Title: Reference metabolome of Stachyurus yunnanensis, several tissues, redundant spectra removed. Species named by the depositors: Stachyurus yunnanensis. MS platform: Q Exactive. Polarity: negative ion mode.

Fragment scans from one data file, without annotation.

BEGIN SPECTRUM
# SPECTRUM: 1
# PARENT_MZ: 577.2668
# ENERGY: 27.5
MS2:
(96.970, 59),
(96.960, 100),
(79.957, 4),
(78.959, 37),
(69.083, 3),
(69.079, 2)
END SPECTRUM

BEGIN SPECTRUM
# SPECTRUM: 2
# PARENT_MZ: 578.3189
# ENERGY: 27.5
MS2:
(61.988, 100)
END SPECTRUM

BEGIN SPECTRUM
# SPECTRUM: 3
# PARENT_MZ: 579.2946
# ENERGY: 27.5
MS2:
(428.100, 80),
(227.128, 100),
(181.124, 77),
(171.904, 86)
END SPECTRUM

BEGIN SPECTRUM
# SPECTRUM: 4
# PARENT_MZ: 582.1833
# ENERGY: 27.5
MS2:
(61.988, 100)
END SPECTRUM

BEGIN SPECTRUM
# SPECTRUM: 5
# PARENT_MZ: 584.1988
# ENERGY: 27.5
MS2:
(61.988, 100)
END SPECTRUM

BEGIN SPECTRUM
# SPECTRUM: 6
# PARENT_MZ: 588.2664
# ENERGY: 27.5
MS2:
(61.988, 100)
END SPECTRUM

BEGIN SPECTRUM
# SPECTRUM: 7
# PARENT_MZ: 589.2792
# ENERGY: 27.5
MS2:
(589.273, 100),
(417.440, 38),
(415.508, 32),
(328.774, 32),
(235.014, 39),
(125.025, 46),
(96.969, 36),
(96.961, 63),
(71.014, 39),
(70.945, 31),
(61.988, 73),
(59.014, 74)
END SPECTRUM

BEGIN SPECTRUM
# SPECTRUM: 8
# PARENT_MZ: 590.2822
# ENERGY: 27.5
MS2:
(61.988, 100)
END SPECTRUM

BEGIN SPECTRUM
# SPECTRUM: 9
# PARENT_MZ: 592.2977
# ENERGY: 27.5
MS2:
(61.988, 100)
END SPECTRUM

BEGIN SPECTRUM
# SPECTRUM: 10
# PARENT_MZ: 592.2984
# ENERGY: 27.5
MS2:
(61.988, 100)
END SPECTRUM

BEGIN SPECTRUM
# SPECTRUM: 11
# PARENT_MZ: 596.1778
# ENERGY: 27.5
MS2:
(61.988, 100)
END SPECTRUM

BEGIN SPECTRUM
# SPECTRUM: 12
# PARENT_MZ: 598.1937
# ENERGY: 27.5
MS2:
(98.219, 6),
(61.988, 100),
(61.211, 2)
END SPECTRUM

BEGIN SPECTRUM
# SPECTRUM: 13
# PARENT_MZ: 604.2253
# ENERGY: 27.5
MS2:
(542.232, 6),
(541.230, 100),
(465.066, 2),
(453.103, 9),
(313.058, 3),
(169.014, 23),
(168.007, 3),
(151.004, 8),
(139.004, 2),
(125.025, 15),
(124.017, 10),
(123.009, 12),
(107.014, 3),
(71.014, 2),
(61.988, 7)
END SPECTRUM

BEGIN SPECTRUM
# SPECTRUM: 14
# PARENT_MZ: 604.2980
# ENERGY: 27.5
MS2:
(61.988, 100)
END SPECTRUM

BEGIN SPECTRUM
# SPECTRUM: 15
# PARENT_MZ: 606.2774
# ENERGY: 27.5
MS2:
(61.988, 100)
END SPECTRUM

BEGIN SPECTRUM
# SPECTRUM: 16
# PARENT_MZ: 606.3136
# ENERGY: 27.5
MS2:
(61.988, 100)
END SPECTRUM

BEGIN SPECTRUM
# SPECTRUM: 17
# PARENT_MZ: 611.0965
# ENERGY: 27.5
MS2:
(544.775, 41),
(477.297, 42),
(202.977, 38),
(116.929, 55),
(96.960, 45),
(78.959, 35),
(69.928, 100)
END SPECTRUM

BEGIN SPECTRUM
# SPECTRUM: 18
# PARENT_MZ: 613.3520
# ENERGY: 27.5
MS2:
(441.724, 12),
(365.108, 15),
(275.167, 12),
(194.079, 11),
(116.929, 17),
(101.129, 12),
(69.039, 100),
(56.938, 14)
END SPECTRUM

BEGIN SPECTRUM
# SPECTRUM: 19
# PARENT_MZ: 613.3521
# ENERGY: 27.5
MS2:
(555.284, 35),
(305.441, 31),
(98.219, 62),
(80.966, 43),
(75.310, 35),
(69.877, 100),
(69.873, 34),
(66.709, 27),
(50.286, 26)
END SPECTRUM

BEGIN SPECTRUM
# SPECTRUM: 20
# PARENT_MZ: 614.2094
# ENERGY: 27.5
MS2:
(61.988, 100)
END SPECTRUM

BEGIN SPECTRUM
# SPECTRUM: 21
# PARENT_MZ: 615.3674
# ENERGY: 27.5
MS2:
(484.080, 96),
(468.972, 89),
(264.315, 94),
(224.051, 91),
(183.219, 100)
END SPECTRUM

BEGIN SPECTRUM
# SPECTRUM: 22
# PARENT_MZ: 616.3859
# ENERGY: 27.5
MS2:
(599.794, 45),
(349.767, 40),
(182.793, 40),
(160.843, 100)
END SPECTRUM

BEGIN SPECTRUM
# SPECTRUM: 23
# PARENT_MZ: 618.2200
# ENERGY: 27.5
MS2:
(125.025, 2),
(61.988, 100)
END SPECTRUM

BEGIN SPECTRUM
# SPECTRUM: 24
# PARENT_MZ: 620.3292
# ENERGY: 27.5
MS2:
(61.988, 100)
END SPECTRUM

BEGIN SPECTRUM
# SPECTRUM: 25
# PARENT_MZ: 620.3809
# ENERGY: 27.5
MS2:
(554.626, 34),
(431.253, 29),
(314.026, 34),
(293.212, 72),
(209.118, 100),
(144.164, 34),
(131.140, 31),
(68.025, 29)
END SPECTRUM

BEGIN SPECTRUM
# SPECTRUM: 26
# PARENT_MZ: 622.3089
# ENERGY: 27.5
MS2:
(96.960, 2),
(61.988, 100)
END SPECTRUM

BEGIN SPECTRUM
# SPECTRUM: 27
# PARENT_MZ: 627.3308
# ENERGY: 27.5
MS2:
(530.988, 40),
(369.704, 38),
(215.936, 30),
(197.119, 52),
(116.929, 100),
(78.959, 34),
(74.885, 32),
(61.988, 55),
(55.017, 29),
(50.053, 33)
END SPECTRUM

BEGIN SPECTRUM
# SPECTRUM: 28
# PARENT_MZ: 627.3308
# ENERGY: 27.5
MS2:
(299.228, 40),
(269.064, 36),
(197.119, 37),
(162.910, 36),
(116.929, 100),
(90.980, 36),
(81.949, 40),
(61.988, 68)
END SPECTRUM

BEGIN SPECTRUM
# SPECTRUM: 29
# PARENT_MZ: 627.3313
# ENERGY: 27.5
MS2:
(231.954, 3),
(209.118, 4),
(69.965, 3),
(61.988, 100)
END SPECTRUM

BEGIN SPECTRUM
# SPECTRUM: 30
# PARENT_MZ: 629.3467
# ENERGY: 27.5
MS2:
(387.985, 34),
(344.307, 34),
(211.134, 100),
(209.119, 69),
(207.102, 39),
(171.102, 46),
(129.132, 29),
(76.871, 34),
(65.912, 32),
(59.014, 44)
END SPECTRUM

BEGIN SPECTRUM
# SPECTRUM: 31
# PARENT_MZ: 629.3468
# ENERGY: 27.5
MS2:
(160.842, 100),
(82.869, 41),
(73.996, 44)
END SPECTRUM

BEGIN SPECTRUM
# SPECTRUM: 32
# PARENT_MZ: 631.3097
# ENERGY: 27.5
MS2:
(103.015, 71),
(59.014, 100)
END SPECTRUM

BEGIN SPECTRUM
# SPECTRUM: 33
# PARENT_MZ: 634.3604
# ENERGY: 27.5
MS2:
(475.266, 23),
(209.119, 100),
(164.836, 60),
(164.822, 17),
(162.839, 93),
(158.891, 18),
(158.145, 19),
(146.033, 28),
(145.029, 66),
(92.904, 17),
(82.954, 31),
(61.988, 32)
END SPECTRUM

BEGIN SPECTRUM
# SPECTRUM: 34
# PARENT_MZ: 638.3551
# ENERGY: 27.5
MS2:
(61.988, 100)
END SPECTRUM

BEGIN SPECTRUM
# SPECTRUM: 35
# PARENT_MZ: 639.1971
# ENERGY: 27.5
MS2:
(541.229, 2),
(96.960, 100),
(79.957, 3)
END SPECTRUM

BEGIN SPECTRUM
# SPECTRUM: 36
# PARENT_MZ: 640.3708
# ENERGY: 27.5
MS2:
(69.133, 2),
(61.988, 100)
END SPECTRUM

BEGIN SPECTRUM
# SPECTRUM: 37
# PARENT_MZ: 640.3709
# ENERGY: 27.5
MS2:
(61.988, 100)
END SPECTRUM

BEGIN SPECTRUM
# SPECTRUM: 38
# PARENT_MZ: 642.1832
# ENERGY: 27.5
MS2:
(579.188, 6),
(193.051, 4),
(61.988, 100)
END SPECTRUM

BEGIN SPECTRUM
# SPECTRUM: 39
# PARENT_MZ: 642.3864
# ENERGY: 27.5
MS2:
(61.988, 100)
END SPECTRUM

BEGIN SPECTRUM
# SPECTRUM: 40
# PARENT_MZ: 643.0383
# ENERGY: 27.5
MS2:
(501.028, 6),
(360.016, 3),
(359.015, 80),
(343.038, 14),
(218.006, 2),
(217.003, 99),
(202.028, 3),
(201.026, 55),
(176.981, 16),
(174.993, 25),
(159.015, 2),
(157.036, 5),
(59.014, 100)
END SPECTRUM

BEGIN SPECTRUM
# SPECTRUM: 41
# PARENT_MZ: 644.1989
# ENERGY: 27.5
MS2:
(61.988, 100)
END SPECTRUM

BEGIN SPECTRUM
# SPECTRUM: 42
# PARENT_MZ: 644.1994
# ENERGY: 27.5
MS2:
(61.988, 100)
END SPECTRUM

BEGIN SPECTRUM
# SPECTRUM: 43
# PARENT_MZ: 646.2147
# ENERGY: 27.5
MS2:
(61.988, 100)
END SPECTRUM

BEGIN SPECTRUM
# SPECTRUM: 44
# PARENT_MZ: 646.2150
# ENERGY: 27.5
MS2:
(61.988, 100)
END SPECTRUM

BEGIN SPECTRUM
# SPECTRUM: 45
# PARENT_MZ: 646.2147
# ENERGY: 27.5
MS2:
(61.988, 100)
END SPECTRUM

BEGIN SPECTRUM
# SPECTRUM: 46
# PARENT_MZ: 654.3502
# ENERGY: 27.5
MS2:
(61.988, 100)
END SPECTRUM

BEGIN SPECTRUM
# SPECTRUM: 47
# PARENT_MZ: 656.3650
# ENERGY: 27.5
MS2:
(61.988, 100)
END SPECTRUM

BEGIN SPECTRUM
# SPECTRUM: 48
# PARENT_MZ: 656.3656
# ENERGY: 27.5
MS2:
(61.988, 100)
END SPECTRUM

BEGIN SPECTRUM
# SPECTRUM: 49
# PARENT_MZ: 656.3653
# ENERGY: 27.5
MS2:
(61.988, 100)
END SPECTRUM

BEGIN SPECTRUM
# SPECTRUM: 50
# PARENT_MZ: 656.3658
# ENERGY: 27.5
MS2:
(61.988, 100)
END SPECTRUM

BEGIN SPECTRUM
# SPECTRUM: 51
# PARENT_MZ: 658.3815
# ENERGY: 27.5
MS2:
(61.988, 100)
END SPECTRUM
